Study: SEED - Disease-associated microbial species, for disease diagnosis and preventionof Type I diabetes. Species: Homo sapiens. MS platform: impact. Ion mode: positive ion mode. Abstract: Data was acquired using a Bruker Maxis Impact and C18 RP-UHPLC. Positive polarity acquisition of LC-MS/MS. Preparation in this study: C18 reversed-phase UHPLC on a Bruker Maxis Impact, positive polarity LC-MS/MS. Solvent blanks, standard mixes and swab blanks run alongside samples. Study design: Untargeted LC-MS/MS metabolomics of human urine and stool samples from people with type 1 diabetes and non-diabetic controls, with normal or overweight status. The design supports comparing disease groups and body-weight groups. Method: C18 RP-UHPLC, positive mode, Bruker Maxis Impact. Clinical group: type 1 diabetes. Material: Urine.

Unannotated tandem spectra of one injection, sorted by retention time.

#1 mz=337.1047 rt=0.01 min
158.928/23 176.938/17 186.923/14 198.995/18 204.934/13 214.917/20 217.005/12 232.928/39 233.968/15 250.938/66 258.962/100 276.975/25 294.921/12 337.107/37

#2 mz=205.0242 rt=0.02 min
84.960/100 98.987/52 102.970/17 116.996/33 135.007/18 138.962/4 144.992/29 156.976/6 163.002/19 174.988/13 181.011/6 184.969/5

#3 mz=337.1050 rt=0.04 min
158.929/19 176.939/7 186.921/10 198.996/12 214.917/25 222.942/9 232.928/33 233.967/15 250.939/58 258.963/100 259.961/14 276.973/26 294.919/14 337.107/27

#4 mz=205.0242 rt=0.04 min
84.960/100 98.987/55 102.970/22 116.996/28 120.978/5 135.007/22 138.964/5 144.991/24 153.019/8 156.974/5 163.002/21 174.982/12 181.013/10 184.968/10

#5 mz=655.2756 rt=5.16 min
165.088/2 337.103/3 338.109/6 339.111/1 449.257/2 450.271/1 472.268/1 552.238/2 570.235/1 596.260/1 607.279/3 653.233/1 653.326/4 655.276/100

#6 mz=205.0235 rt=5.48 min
84.960/100 98.987/58 102.970/25 116.996/32 120.980/5 135.006/23 144.992/32 153.017/7 163.004/30 181.011/6

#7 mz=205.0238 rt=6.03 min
56.966/4 84.960/100 98.986/37 102.970/18 116.996/24 135.007/14 144.992/28 153.018/6 163.001/17 181.012/12

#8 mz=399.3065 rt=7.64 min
337.106/11 399.307/100

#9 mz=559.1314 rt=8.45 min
149.023/4 163.032/4 240.916/9 559.133/100

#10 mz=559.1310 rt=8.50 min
149.019/7 240.920/7 308.898/7 559.134/100

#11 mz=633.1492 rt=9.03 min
158.966/7 226.951/5 337.104/100 338.108/19 633.152/54

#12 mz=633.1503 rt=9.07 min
226.950/14 337.104/100 338.106/14 633.150/39

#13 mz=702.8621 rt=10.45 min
90.977/6 120.987/5 135.003/5 149.016/11 150.019/4 158.965/31 163.034/5 226.951/100 227.954/8 265.962/6 294.936/6 337.110/5 362.924/16 430.909/7

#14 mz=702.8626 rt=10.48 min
90.977/13 149.017/4 158.963/29 226.950/100 227.956/5 294.940/6 299.006/5 362.924/24 430.912/5

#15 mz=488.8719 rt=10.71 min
80.950/12 90.977/15 149.018/100 158.964/38 216.923/21 217.006/16 218.921/9 226.952/20 240.921/6 284.992/8 487.364/7

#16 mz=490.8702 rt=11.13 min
90.975/23 135.003/7 148.980/5 149.018/100 158.964/40 216.922/18 217.007/10 218.917/5 226.952/25 284.993/4

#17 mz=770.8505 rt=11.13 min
90.977/7 149.018/6 158.964/18 163.033/4 226.950/100 294.936/12 362.927/27 430.915/11

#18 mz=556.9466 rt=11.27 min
80.948/7 90.977/20 135.005/6 149.018/100 158.965/37 175.033/6 216.923/34 217.006/16 218.919/9 226.951/65 240.922/5 284.993/19

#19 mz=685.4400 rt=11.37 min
129.986/3 149.018/14 158.963/3 163.033/2 216.922/4 217.007/2 226.952/8 284.990/5 343.036/3 683.445/2 685.437/100

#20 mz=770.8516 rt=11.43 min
90.974/5 135.003/5 149.018/7 158.964/15 226.951/100 227.954/5 294.938/10 362.926/25 430.916/9

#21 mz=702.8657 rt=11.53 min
90.977/7 149.018/5 158.964/24 226.952/100 227.954/5 294.941/4 362.927/15 430.915/8

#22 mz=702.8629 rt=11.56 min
90.978/7 158.964/29 226.951/100 227.954/4 294.938/6 362.926/14 430.913/7

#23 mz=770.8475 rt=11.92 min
90.975/7 158.964/24 226.950/100 227.954/6 294.938/7 362.926/27 430.915/11

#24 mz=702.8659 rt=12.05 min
90.977/8 149.017/6 158.964/21 226.951/100 294.939/4 362.925/15 430.915/6

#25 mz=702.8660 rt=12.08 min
90.977/9 158.964/24 226.951/100 227.954/5 294.940/7 362.928/14 430.916/7

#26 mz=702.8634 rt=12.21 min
90.977/5 158.963/24 226.951/100 227.955/6 288.920/6 294.936/5 362.927/14 430.914/4

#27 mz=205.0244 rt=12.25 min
84.960/100 98.987/54 102.970/20 116.997/27 120.981/6 135.007/17 144.991/32 153.018/8 163.002/22 181.013/11

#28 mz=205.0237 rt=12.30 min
84.960/100 98.986/55 102.970/20 116.997/35 135.007/20 144.992/24 153.017/7 163.002/25 181.013/9

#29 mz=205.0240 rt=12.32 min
84.960/100 98.986/49 102.970/20 116.996/27 120.979/5 135.007/22 144.992/29 153.017/7 163.002/25 181.012/11

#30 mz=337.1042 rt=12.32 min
84.960/13 158.926/40 176.937/33 186.922/24 194.948/19 204.931/19 214.916/51 222.943/21 232.927/68 250.938/100 251.941/6 264.965/4 268.951/9 337.104/20

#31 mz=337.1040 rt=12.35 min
84.960/20 140.917/7 158.927/42 176.937/29 186.922/31 194.947/19 204.933/22 214.917/49 222.944/24 232.927/78 250.938/100 258.963/7 268.947/12 337.103/13
